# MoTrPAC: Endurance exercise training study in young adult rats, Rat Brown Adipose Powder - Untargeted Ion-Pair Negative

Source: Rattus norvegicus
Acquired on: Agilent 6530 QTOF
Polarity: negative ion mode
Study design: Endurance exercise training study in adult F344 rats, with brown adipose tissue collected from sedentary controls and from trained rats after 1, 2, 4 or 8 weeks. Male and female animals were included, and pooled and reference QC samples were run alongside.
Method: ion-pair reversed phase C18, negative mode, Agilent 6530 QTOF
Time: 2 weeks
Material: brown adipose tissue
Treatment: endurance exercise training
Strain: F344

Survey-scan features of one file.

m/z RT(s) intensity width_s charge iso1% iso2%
818.060 825 2.2e3 23 - - -
231.943 826 6.0e3 71 - - -
625.021 826 3.8e3 13 - - -
671.026 826 3.7e3 10 - - -
737.035 826 3.7e3 12 - - -
623.012 826 3.5e3 15 1 58 -
63.993 826 2.9e3 15 - - -
792.044 826 2.3e3 9 - - -
838.543 827 9.8e3 6 1 41 -
515.314 827 5.6e3 5 - - -
525.343 827 5.3e3 4 1 35 -
796.495 827 4.8e3 4 1 50 -
782.480 827 4.5e3 5 - - -
141.017 827 4.5e3 6 - - -
621.362 827 3.8e3 4 - - -
738.049 827 3.0e3 41 - - -
752.049 827 3.0e3 45 - - -
445.302 827 2.8e3 4 - - -
826.043 827 2.7e3 45 - - -
784.059 827 2.7e3 23 - - -
712.033 827 2.5e3 15 - - -
842.053 827 2.2e3 36 - - -
664.029 828 3.0e3 12 - - -
62.987 828 2.7e3 28 - - -
820.052 828 2.7e3 16 - - -
537.006 828 2.5e3 13 - - -
680.030 828 2.3e3 8 - - -
628.027 828 2.2e3 15 - - -
868.064 829 5.0e3 55 - - -
323.186 829 3.3e3 4 - - -
472.256 829 2.3e3 30 - - -
486.876 830 1.1e4 87 - - -
964.268 830 4.6e3 6 1 40 -
569.007 830 2.4e3 11 - - -
834.066 830 2.2e3 12 - - -
988.268 831 4.8e3 6 - - -
583.267 831 2.6e3 4 - - -
806.048 831 2.3e3 13 - - -
539.004 831 2.2e3 10 - - -
652.022 831 2.2e3 8 - - -
